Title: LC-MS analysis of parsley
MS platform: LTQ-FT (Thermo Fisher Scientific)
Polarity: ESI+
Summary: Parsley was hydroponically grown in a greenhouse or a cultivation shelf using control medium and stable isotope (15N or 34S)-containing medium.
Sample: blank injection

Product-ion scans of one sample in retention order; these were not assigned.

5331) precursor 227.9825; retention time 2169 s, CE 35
182.0942,3  186.8959,100  208.9678,5  209.9899,10  211.1417,4

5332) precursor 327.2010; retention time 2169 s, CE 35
133.0192,100  175.0264,10  176.9452,29  215.0811,9  221.1475,23  227.9915,6  229.1137,3  233.1422,7  239.2157,18  250.9402,67  265.1232,5  269.0890,4  270.1002,6  281.1965,3  282.0554,3  283.2016,14  285.7328,12  309.1707,25

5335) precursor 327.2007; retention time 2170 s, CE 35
133.0059,100  174.9408,20  177.0653,39  214.9971,7  221.0995,24  229.1639,6  233.0334,9  239.1690,16  250.9005,55  270.1154,5  281.3540,3  283.2148,13  285.8346,11  309.0691,23

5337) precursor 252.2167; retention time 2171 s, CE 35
207.0303,100  210.9368,13  233.9818,18

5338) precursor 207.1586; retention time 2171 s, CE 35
88.9172,33  133.0909,65  144.9904,33  150.9541,100  165.9371,4  189.1000,11

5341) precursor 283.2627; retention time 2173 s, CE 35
94.9694,19  96.9828,7  109.1024,13  111.1075,4  123.1124,5  125.0956,4  135.0830,27  137.1606,5  139.1021,7  151.0923,9  154.9545,4  163.0605,13  165.0295,8  171.0232,4  177.1018,6  191.1600,5  213.2009,4  226.9817,5  237.1792,6  247.2381,44  265.2785,100  267.0442,6

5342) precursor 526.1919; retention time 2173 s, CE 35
327.2076,27  385.8563,7  415.3430,16  472.7053,11  498.1902,21  501.7108,11  509.1937,100

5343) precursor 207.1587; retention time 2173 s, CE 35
89.0113,21  133.0370,52  144.9855,30  151.0568,100  189.0254,9

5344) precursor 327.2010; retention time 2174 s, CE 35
99.0310,4  133.0358,100  152.8885,5  174.9245,7  177.0803,50  215.1526,8  221.0714,24  228.1205,8  229.1775,5  233.0591,9  239.1319,27  250.9203,86  264.1924,3  267.2796,6  269.3386,4  270.2209,6  270.9951,3  281.0477,3  283.2738,25  285.0077,7  285.9826,12  309.1820,23

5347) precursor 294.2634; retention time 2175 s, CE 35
249.0395,100  275.9633,3

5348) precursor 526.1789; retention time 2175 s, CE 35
215.1620,21  301.0968,11  395.1498,15  415.1489,9  486.6518,11  490.1882,10  507.9778,35  509.0895,100

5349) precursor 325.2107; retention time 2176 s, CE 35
268.1263,35  269.2285,100  307.0182,4

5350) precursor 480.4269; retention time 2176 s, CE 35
216.0305,15  233.9671,8  271.2640,15  330.1499,16  333.1076,24  354.3324,16  408.8495,19  422.0900,100  423.3179,21  432.8411,14  434.2560,23  435.2622,31  436.3826,9  439.2862,38  445.2491,37  462.0770,15  462.8777,84  465.0507,10  468.3255,36  470.7178,36

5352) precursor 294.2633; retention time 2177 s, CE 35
249.0871,100  253.0051,5  276.0149,5

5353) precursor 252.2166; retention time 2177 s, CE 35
207.1428,100  211.0487,26  224.0720,4  228.8464,6  234.0824,18  234.9866,7

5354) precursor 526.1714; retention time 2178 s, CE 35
330.1057,20  436.0461,32  466.8393,52  479.6666,49  484.5303,68  503.2451,33  506.3477,100  509.3914,31

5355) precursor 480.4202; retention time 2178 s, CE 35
321.3024,31  399.8127,51  420.3829,100  421.8593,44  435.0941,31  444.0808,78  462.0135,90

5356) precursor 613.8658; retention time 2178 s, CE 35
268.7811,52  299.9848,100  325.2249,47  552.3277,37  552.9588,36  578.0495,58  584.9901,71  590.3284,60

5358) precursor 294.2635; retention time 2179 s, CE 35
249.0649,100  252.9200,3  276.0121,4

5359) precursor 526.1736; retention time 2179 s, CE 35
294.8023,17  480.7258,67  482.8956,42  484.4310,42  490.2569,19  502.5461,69  505.5178,26  507.9934,69  509.3292,100

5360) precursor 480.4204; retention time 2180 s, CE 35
198.9424,12  258.2165,22  317.1288,57  329.0586,24  363.9724,15  383.9978,20  386.9348,23  410.9808,21  417.0273,23  420.8387,48  432.1190,17  437.2173,24  438.7043,45  444.9480,14  459.1175,13  461.8873,100  462.8097,72

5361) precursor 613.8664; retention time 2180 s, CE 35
356.7593,100  466.8945,57  491.4087,88  507.1693,39  551.3698,69  551.9927,83  579.2504,57  595.9420,95

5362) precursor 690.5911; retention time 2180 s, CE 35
574.3453,13  644.0048,49  645.5042,49  672.0073,100  672.9099,53

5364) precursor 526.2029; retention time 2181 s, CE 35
215.2150,28  414.0126,36  415.3503,26  428.2078,14  446.6936,29  480.8539,49  484.7292,100  487.6666,13  489.4306,16  507.8716,53  509.1301,16  516.9001,83

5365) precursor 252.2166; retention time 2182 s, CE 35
207.0832,100  210.9429,14  224.1310,4  228.9081,4  234.1710,14

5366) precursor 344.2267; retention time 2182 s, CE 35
326.6158,6  327.2576,100

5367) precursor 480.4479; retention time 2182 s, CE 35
217.2689,33  239.9824,33  303.3433,100  363.9851,76  381.2586,90  398.0966,19  415.9832,36  427.4875,75  438.2249,57  461.7784,51

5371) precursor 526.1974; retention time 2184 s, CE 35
394.2023,27  409.3251,26  410.3327,24  421.0505,49  427.2870,17  453.1276,30  454.4746,64  465.3753,29  484.5337,67  485.8463,19  490.8297,55  498.7836,25  508.9271,62  511.3458,100

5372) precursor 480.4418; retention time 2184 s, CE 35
194.1295,74  209.0261,93  408.3252,72  439.7601,100  452.7707,80  461.4677,33  462.9966,38

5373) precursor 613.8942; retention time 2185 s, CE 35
281.2710,38  436.1128,81  479.6973,57  547.8887,100  550.0438,79  554.6684,28  567.5593,44  572.6463,36  578.0190,86  597.4471,52

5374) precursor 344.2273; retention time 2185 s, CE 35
327.1073,100

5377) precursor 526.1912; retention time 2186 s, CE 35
397.6978,57  434.7318,44  463.5306,48  464.7421,36  467.2740,24  480.0414,49  482.4855,77  489.7731,20  508.1287,100

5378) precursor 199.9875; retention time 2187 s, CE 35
158.8836,100  182.1376,5

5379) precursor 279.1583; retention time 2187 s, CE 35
146.8459,4  148.9958,64  166.9960,11  195.0504,3  201.1199,3  205.0367,100  209.0300,3  221.1607,4  233.0536,3  237.8192,7  243.1843,3  261.2230,19

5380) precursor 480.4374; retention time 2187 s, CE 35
233.1319,26  401.0550,100  406.8981,30  421.2637,23  433.8571,36  434.7896,38  461.9096,21  462.7899,24

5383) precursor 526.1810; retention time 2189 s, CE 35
468.3090,100  508.3253,83

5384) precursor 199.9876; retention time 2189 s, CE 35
158.8616,100  181.9953,4

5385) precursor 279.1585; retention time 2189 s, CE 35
95.0279,4  148.8963,38  167.0354,13  187.2173,4  201.0779,7  204.9072,100  233.0599,6  237.8742,7  251.1381,4  261.0836,18

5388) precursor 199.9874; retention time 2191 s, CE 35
158.8232,100  182.0861,4

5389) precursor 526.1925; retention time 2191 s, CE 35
441.9603,10  484.9774,28  497.8023,32  508.6984,100

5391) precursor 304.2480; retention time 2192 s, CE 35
154.0866,4  187.1049,6  192.1751,4  198.9903,5  203.9454,4  241.1355,19  244.1452,5  258.0627,13  258.8543,7  262.2231,14  262.8556,51  263.9371,5  280.7143,14  286.1443,84  287.0229,100  294.8712,9

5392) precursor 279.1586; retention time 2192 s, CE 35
135.1763,4  149.0199,35  166.9086,12  203.1737,4  204.8882,100  219.1994,5  221.2147,4  223.1396,6  233.0581,8  243.2815,5  261.0629,12

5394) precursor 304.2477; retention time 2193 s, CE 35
183.2162,6  185.1418,6  198.9353,8  216.1968,5  222.9309,5  235.2503,4  240.7695,8  242.2057,4  258.9136,33  262.9303,100  263.9116,11  267.7579,5  269.0321,7  271.7882,4  276.3333,6  276.9426,6  280.8613,28  286.1076,96  287.0910,74  295.9511,5

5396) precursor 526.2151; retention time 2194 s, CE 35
415.7955,85  417.0980,63  427.9783,31  479.5810,77  483.3381,100

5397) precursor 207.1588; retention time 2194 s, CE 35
88.9943,17  133.0486,59  145.0723,32  151.0500,100  189.1277,8

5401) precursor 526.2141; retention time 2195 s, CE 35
366.9294,27  371.1736,40  381.9830,18  479.9224,28  481.2718,25  507.7774,100  508.5806,75

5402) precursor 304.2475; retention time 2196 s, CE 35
113.1387,3  198.7802,4  232.0696,3  241.0446,35  241.9377,4  245.0202,8  258.7129,24  259.9361,8  262.9539,91  263.8248,6  281.0423,8  284.1082,7  286.0688,100  286.9862,87

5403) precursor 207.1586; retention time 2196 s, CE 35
89.0113,21  133.0700,50  145.1214,30  151.0484,100  189.0545,10

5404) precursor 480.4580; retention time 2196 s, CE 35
225.1073,14  265.3093,34  321.6890,34  324.8930,14  354.0988,35  364.1148,18  368.1064,15  381.8786,32  403.4278,59  433.4978,92  436.9602,21  438.8534,72  441.7478,29  452.7719,19  461.4330,32  462.8587,100

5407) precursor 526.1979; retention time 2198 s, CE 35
447.1918,23  467.2069,34  480.4411,27  483.0152,30  485.4427,21  490.1050,69  507.6136,99  509.0371,21  511.0563,29  517.3766,100

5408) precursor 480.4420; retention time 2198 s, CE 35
291.8466,18  332.1314,12  349.9438,26  354.8395,13  366.8390,17  386.7269,27  396.9923,29  399.1020,16  450.7931,34  452.2834,33  456.3085,10  463.2461,100  465.0735,11  468.2806,30

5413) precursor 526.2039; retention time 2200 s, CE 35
301.9495,26  374.0339,74  418.8206,27  436.3489,26  482.5574,64  485.9216,33  508.3616,100  509.1088,39

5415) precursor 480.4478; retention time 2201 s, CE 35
266.1335,18  273.2245,21  292.3559,23  302.9500,40  334.8456,51  358.9426,24  381.3584,24  397.8667,21  400.3509,29  406.3477,16  408.1500,52  423.0574,24  431.7038,16  434.1736,24  435.0453,37  438.9058,46  441.9005,29  462.4385,97  463.4789,23  468.4880,36  471.5484,100

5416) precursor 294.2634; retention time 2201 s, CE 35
249.0165,100  276.0525,5

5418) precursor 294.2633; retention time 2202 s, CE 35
249.2100,100  276.0544,5

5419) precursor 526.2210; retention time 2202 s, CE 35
198.2549,36  340.1248,30  384.9509,31  437.9691,10  461.5562,35  466.0472,10  482.0560,10  490.1528,65  506.0841,15  507.5804,100  508.8563,22  510.2812,13

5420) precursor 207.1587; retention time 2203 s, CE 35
88.9671,21  133.0473,51  145.0697,38  150.9660,100  189.0950,10

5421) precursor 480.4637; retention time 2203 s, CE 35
368.1761,37  433.7527,49  434.9364,64  437.9917,94  438.7906,30  462.6559,61  470.3742,100

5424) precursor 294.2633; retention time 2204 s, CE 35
248.9752,100  276.0583,3

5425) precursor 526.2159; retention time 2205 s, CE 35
413.8887,31  437.9681,24  439.3100,24  461.9245,42  485.0482,44  494.3271,33  507.8702,89  509.1408,100  510.3184,23  511.1473,22
